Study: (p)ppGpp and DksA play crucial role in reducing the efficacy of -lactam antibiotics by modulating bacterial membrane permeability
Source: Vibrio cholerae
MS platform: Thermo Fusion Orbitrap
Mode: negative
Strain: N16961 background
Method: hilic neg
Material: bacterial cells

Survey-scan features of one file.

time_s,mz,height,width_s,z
1089,272.9135,4.8e3,182,-
1089,324.9821,4.8e3,127,-
1092,127.0011,3.5e4,35,-
1092,241.1810,5.6e3,198,-
1094,129.0556,4.7e4,58,-
1094,115.0399,4.5e4,16,-
1094,201.0255,4.4e4,88,-
1094,159.0661,4.9e3,97,-
1094,223.0201,4.6e3,19,-
1096,174.9924,3.5e4,92,-
1098,624.7463,4.7e3,53,-
1101,566.7695,5.0e3,78,-
1103,134.0471,3.7e4,24,-
1106,127.0763,6.0e3,359,-
1106,299.0066,5.6e3,18,-
1106,378.8647,4.9e3,126,-
1108,115.0399,4.4e4,14,-
1108,336.9713,4.9e3,97,-
1108,530.8498,4.7e3,23,-
1110,408.9116,1.4e4,621,-
1110,121.0392,6.0e3,260,-
1112,232.9791,6.8e3,191,-
1112,132.0301,6.2e3,79,-
1117,116.9723,4.5e4,39,-
1117,426.8778,4.7e3,90,-
1119,158.0902,5.5e3,62,-
1120,165.0192,1.9e4,198,-
1120,144.0664,5.7e3,143,-
1120,199.0976,4.9e3,21,-
1122,98.9667,4.8e4,35,-
1122,117.0192,1.8e4,311,-
1122,176.9359,6.0e3,76,-
1124,134.0471,3.7e4,16,-
1124,171.0661,7.7e3,51,-
1124,87.0198,7.7e3,164,-
1128,115.0399,4.8e4,20,-
1128,127.0011,3.5e4,11,-
1128,202.9604,8.9e3,89,-
1128,662.7671,5.7e3,104,-
1129,157.0869,4.1e4,156,-
1129,134.8945,3.6e4,111,-
1133,286.8901,2.1e4,628,-
1136,143.0712,4.6e4,37,-
1136,142.0508,9.6e3,101,-
1136,173.0818,5.5e3,131,-
1136,111.0450,4.6e3,288,-
1136,130.0589,4.6e3,124,-
1138,117.0555,1.1e4,618,-
1138,588.8346,7.3e3,80,-
1138,112.0038,4.7e3,113,-
1140,131.0712,1.4e4,658,-
1140,360.8227,1.1e4,605,-
1140,362.9380,8.3e3,87,-
1140,180.0877,6.1e3,467,-
1142,134.0470,3.8e4,14,-
1145,159.1025,9.4e3,293,-
1147,115.0399,4.6e4,16,1
1147,127.0399,7.2e3,64,-
1149,163.0399,7.1e3,82,-
1149,604.7252,5.0e3,23,-
1149,588.7510,4.7e3,18,-
1152,98.0246,4.2e4,48,-
1152,171.8742,7.4e3,110,-
1154,115.0399,4.8e4,48,-
1154,129.0556,4.6e4,78,-
1154,113.0242,1.3e4,476,-
1154,112.9991,7.2e3,118,-
1154,438.8680,5.7e3,110,-
1154,134.9444,5.6e3,25,-
1156,208.9943,4.9e3,78,-
1158,126.0192,5.4e3,12,-
1160,83.0249,4.8e4,74,-
1160,72.0089,5.7e3,92,-
1160,184.9943,5.6e3,74,-
1160,624.7467,5.6e3,23,-
1160,167.0713,5.5e3,14,-
1160,135.0311,5.0e3,50,-
1160,277.1448,5.0e3,9,-
1161,265.1481,4.9e4,12,1
1161,134.0471,3.7e4,20,-
1161,84.0089,2.2e4,353,-
1161,225.1861,5.9e3,37,-
1161,94.0296,5.7e3,82,-
1163,169.8771,1.8e4,103,-
1163,309.1747,1.3e4,9,-
1163,113.0355,1.2e4,30,-
1163,353.2005,7.6e3,9,-
1163,155.0461,6.2e3,76,-
1163,295.2280,6.0e3,16,-
1163,421.2269,5.2e3,11,-
1163,112.0038,4.8e3,30,-
1165,167.8775,2.0e4,784,-
1165,409.1459,1.4e4,9,-
1165,228.0045,1.3e4,80,-
1165,323.1689,9.0e3,7,-
1165,157.0518,7.7e3,14,-
1165,385.1015,7.1e3,9,-
1167,220.9710,3.7e4,407,-
1167,293.1796,2.6e4,9,-
1167,423.1615,1.4e4,9,-
1167,86.0245,1.0e4,34,-
1167,108.0201,9.5e3,27,-
1167,271.2280,9.3e3,14,-
1168,241.2174,3.3e4,11,1
1168,158.9117,3.2e4,48,-
1168,160.9113,2.9e4,74,-
1168,267.2332,1.2e4,9,-
1168,212.9893,8.7e3,253,-
1168,136.0402,7.0e3,64,-
1168,152.0464,6.4e3,37,-
1168,324.9821,4.9e3,96,-
1170,95.0249,1.5e4,46,-
1170,110.0358,8.0e3,78,-
1170,123.0198,8.0e3,21,-
1170,112.0402,6.0e3,59,-
1170,221.9706,5.7e3,82,-
1172,352.2132,2.6e4,14,1
1172,97.0406,1.6e4,39,-
1172,299.2593,9.6e3,16,-
1172,194.9058,8.2e3,53,-
1172,144.0566,6.9e3,23,-
1172,85.0293,6.8e3,51,-
1172,121.0401,6.3e3,50,-
1172,292.1921,5.9e3,9,-
1172,164.0464,5.9e3,30,-
1174,234.1501,3.2e4,9,1
1174,172.9578,3.1e4,598,-
1174,328.1687,2.4e4,12,1
1174,224.1657,2.3e4,117,-
1174,171.0677,1.3e4,18,-
1174,136.0515,1.2e4,25,-
1174,311.2958,1.2e4,21,-
1174,148.0515,1.1e4,18,-
1174,337.3114,1.1e4,12,-
1174,134.0358,9.7e3,28,-
1174,122.0358,9.5e3,35,-
1174,82.0296,7.8e3,39,-
1174,235.1215,7.4e3,11,-
1174,309.2801,5.3e3,12,-
1174,116.0252,4.6e3,14,-
1175,106.0409,4.1e4,50,-
1175,91.0300,2.5e4,64,-
1175,222.9681,1.5e4,64,-
1175,118.0409,1.3e4,43,-
1175,92.0252,1.2e4,82,-
1175,107.0249,1.1e4,32,-
1175,132.0566,1.1e4,41,-
1175,123.0562,8.8e3,43,-
1175,136.9910,8.4e3,44,-
1175,221.1548,8.3e3,21,-
1175,93.0092,7.4e3,27,-
1175,178.0622,7.2e3,35,-
1175,124.0514,6.2e3,32,-
1175,239.0597,6.1e3,12,-
1175,151.0512,6.0e3,99,-
1175,139.0511,5.6e3,37,-
1175,534.8480,5.5e3,90,-
1175,666.0602,4.9e3,11,-
1175,169.0618,4.8e3,27,-
1175,117.0456,4.7e3,14,-
1177,109.0406,3.5e4,39,-
1177,467.2442,1.9e4,11,-
1177,167.9832,1.6e4,385,-
1177,157.0519,1.2e4,18,-
1177,460.9153,8.5e3,57,-
1177,148.0259,7.7e3,43,-
1177,130.0409,7.7e3,25,-
1177,206.1550,6.5e3,12,-
1177,114.0559,5.6e3,140,-
1177,114.9360,4.9e3,59,-
1177,558.8922,4.7e3,62,-
1179,264.9610,1.4e4,184,-
1179,172.0628,1.1e4,28,-
1179,348.9254,9.3e3,27,-
1179,244.9612,9.2e3,64,-
1179,164.0208,7.0e3,85,-
1179,105.0456,6.2e3,25,-
1179,378.8922,5.8e3,39,-
1179,125.8989,5.6e3,67,-
1179,144.0453,5.1e3,20,-
1181,123.9019,1.8e4,51,-
1181,406.9496,1.3e4,11,-
1181,168.9805,1.2e4,221,-
1181,414.3593,1.2e4,11,-
1181,380.8894,9.8e3,23,-
1181,344.9313,9.6e3,16,-
1181,240.9164,9.4e3,168,-
1181,408.9466,9.2e3,21,-
1181,416.8481,7.4e3,14,-
1181,338.8935,7.2e3,83,-
1181,420.9652,6.3e3,18,-
1181,442.9076,5.6e3,20,-
1181,440.9104,5.3e3,16,-
1181,374.9855,5.1e3,30,-
1183,144.1109,3.7e4,71,-
1183,125.9001,9.5e3,39,-
1183,414.8505,7.2e3,11,-
1183,396.9022,5.6e3,11,-
1183,410.9437,5.6e3,12,-
1183,426.8007,5.4e3,55,-
